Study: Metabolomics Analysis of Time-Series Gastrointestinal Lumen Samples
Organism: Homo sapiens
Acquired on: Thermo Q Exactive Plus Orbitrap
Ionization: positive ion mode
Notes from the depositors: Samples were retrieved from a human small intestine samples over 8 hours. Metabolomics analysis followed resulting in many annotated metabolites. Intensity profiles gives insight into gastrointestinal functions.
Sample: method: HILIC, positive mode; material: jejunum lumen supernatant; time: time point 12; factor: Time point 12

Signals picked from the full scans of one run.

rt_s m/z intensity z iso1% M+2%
318 514.284 3.6e5 - - -
318 543.311 2.9e5 - - -
319 88.112 1.8e6 1 7 -
319 86.097 8.8e5 - - -
319 358.260 8.2e5 1 24 -
319 214.145 5.5e5 - - -
319 214.075 4.5e5 - - -
319 255.113 3.9e5 - - -
319 203.139 3.6e5 - - -
319 494.364 3.5e5 - - -
319 259.148 3.1e5 - - -
319 74.097 1.5e6 - - -
319 717.592 1.3e6 1 44 -
319 214.148 6.0e5 - - -
319 180.102 3.8e5 - - -
320 545.363 3.9e5 - - -
320 160.023 3.8e5 - - -
320 392.255 1.2e6 1 22 -
320 760.200 4.8e5 1 65 63
320 119.069 2.8e5 - - -
320 883.643 2.7e5 - - -
321 402.286 5.9e5 - - -
321 331.166 5.3e5 - - -
321 114.161 3.9e5 - - -
321 60.081 3.0e5 - - -
321 461.375 2.7e5 - - -
321 529.295 1.8e6 1 33 -
321 517.332 8.1e5 1 35 -
321 112.157 7.7e5 - - -
321 867.648 7.3e5 1 64 -
321 512.269 6.7e5 - - -
321 114.092 6.2e5 - - -
321 433.342 5.5e5 1 21 -
321 104.400 3.3e5 - - -
321 438.299 3.1e5 - - -
321 341.285 2.7e5 - - -
321 104.328 2.6e5 - - -
321 105.104 1.5e6 - - -
321 247.167 1.2e6 1 10 -
321 434.329 5.0e5 - - -
321 91.054 4.5e5 - - -
321 642.422 3.8e5 - - -
321 103.815 3.5e5 - - -
321 431.353 3.1e5 - - -
321 186.077 2.7e5 - - -
322 512.305 3.9e5 - - -
322 60.081 3.7e5 - - -
322 232.097 1.6e6 1 17 -
322 92.037 5.2e5 - - -
323 497.386 4.4e5 - - -
323 142.004 3.0e5 - - -
323 496.310 2.1e6 1 30 -
323 559.379 8.5e5 1 42 -
323 899.638 4.1e5 - - -
323 692.449 3.1e5 - - -
323 475.307 3.0e5 - - -
324 243.135 2.3e6 1 12 -
324 466.318 4.9e5 - - -
324 611.345 2.7e5 - - -
324 288.193 2.5e5 - - -
324 233.150 4.9e5 - - -
324 769.310 3.2e5 - - -
325 481.328 2.3e6 1 28 7
325 464.302 7.9e5 1 34 -
325 214.148 6.5e5 - - -
325 589.303 6.0e5 1 40 -
325 572.371 3.5e5 - - -
325 137.046 2.1e6 - - -
325 472.305 8.2e5 1 28 -
325 509.359 5.1e5 - - -
325 400.270 4.4e5 1 37 -
325 498.289 4.2e5 - - -
326 551.407 1.4e6 1 31 -
326 525.355 1.1e6 1 34 -
326 553.386 4.0e5 - - -
326 152.107 3.3e5 - - -
326 508.330 3.0e5 - - -
326 550.387 2.7e5 - - -
326 118.065 2.6e6 - - -
326 63.147 9.2e5 - - -
326 488.338 8.9e5 1 35 -
326 523.376 5.3e5 - - -
326 564.402 4.3e5 - - -
326 63.149 3.8e5 - - -
326 142.083 3.1e5 - - -
326 470.328 2.8e5 - - -
326 63.259 2.7e5 - - -
326 402.286 2.3e6 1 22 -
326 163.123 4.2e5 - - -
327 60.482 1.2e6 - - -
327 136.083 9.8e5 - - -
327 60.592 8.2e5 - - -
327 602.394 7.2e5 1 35 -
327 566.323 6.1e5 1 33 -
327 136.086 5.8e5 - - -
327 60.593 3.7e5 - - -
327 136.334 3.4e5 - - -
327 544.576 2.6e5 - - -
327 60.705 8.0e5 - - -
327 118.086 4.7e5 - - -
327 214.075 4.4e5 - - -
327 60.706 2.8e5 - - -
327 466.198 2.6e5 - - -
328 528.300 1.6e6 1 33 -
328 170.097 3.2e5 - - -
328 313.155 3.0e5 - - -
328 130.587 1.2e6 - - -
328 580.410 8.9e5 - - -
328 130.590 7.0e5 - - -
328 480.346 4.4e5 - - -
328 494.295 3.5e5 - - -
328 130.837 3.4e5 - - -
328 139.123 2.6e5 - - -
329 137.071 7.9e5 - - -
329 60.257 6.0e5 - - -
329 494.360 3.2e5 - - -
329 60.258 2.6e5 - - -
329 60.045 1.2e6 - - -
330 578.395 1.2e6 - - -
330 234.136 3.6e5 - - -
330 130.086 1.9e6 - - -
330 125.000 1.4e6 - - -
330 98.984 1.2e6 - - -
330 508.341 1.1e6 - - -
330 130.333 8.4e5 - - -
330 86.097 7.1e5 - - -
330 130.337 5.1e5 - - -
331 545.364 1.3e6 - - -
331 124.083 9.4e5 - - -
331 550.388 6.6e5 - - -
331 214.146 5.4e5 - - -
331 124.087 5.0e5 - - -
331 66.148 2.6e5 - - -
332 339.269 4.2e5 - - -
332 116.069 2.4e6 - - -
332 91.054 2.2e6 - - -
332 129.334 1.7e6 - - -
332 105.070 1.6e6 - - -
332 116.071 1.4e6 - - -
332 120.571 1.1e6 - - -
332 558.359 9.4e5 1 44 -
332 499.321 8.0e5 - - -
332 120.574 7.1e5 - - -
332 129.581 7.1e5 - - -
332 116.319 6.3e5 - - -
332 128.062 6.2e5 - - -
332 500.514 5.9e5 - - -
332 133.101 5.5e5 - - -
332 129.584 5.1e5 - - -
332 129.070 4.9e5 - - -
332 79.054 4.7e5 - - -
332 93.070 4.7e5 - - -
332 107.086 4.4e5 - - -
332 116.322 3.8e5 - - -
332 120.822 3.4e5 - - -
332 125.074 2.0e6 - - -
332 126.022 1.3e6 - - -
332 119.086 1.2e6 - - -
332 125.077 1.2e6 - - -
332 517.552 6.6e5 - - -
332 115.055 5.9e5 - - -
332 517.124 5.7e5 - - -
332 145.102 5.3e5 - - -
332 159.117 4.5e5 - - -
332 95.086 4.1e5 - - -
332 201.164 4.0e5 - - -
332 208.064 3.7e5 - - -
333 131.086 5.6e5 - - -
333 125.325 5.3e5 - - -
333 147.117 3.5e5 - - -
333 125.327 3.4e5 - - -
333 81.070 3.0e5 - - -
333 60.481 1.2e6 - - -
333 400.282 8.9e5 - - -
333 60.482 5.6e5 - - -
333 304.177 4.7e5 - - -
333 117.070 4.1e5 - - -
333 136.083 4.0e5 - - -
333 233.150 3.3e5 - - -
334 498.290 2.2e6 1 26 -
334 131.090 1.6e6 - - -
334 515.316 1.1e6 - - -
334 480.279 1.1e6 1 27 -
334 131.094 1.0e6 - - -
334 101.079 6.6e5 - - -
334 131.341 4.7e5 - - -
334 462.269 3.7e5 - - -
334 166.073 2.0e6 - - -
334 452.328 3.9e5 - - -
335 130.590 1.8e6 - - -
335 580.410 1.2e6 - - -
335 130.837 8.3e5 - - -
335 207.059 4.7e5 - - -
335 113.164 3.8e5 - - -
335 60.064 3.4e5 - - -
335 60.257 2.7e5 - - -
335 138.092 2.4e6 - - -
335 416.302 1.2e6 1 30 -
335 214.102 9.8e5 - - -
335 127.587 6.8e5 - - -
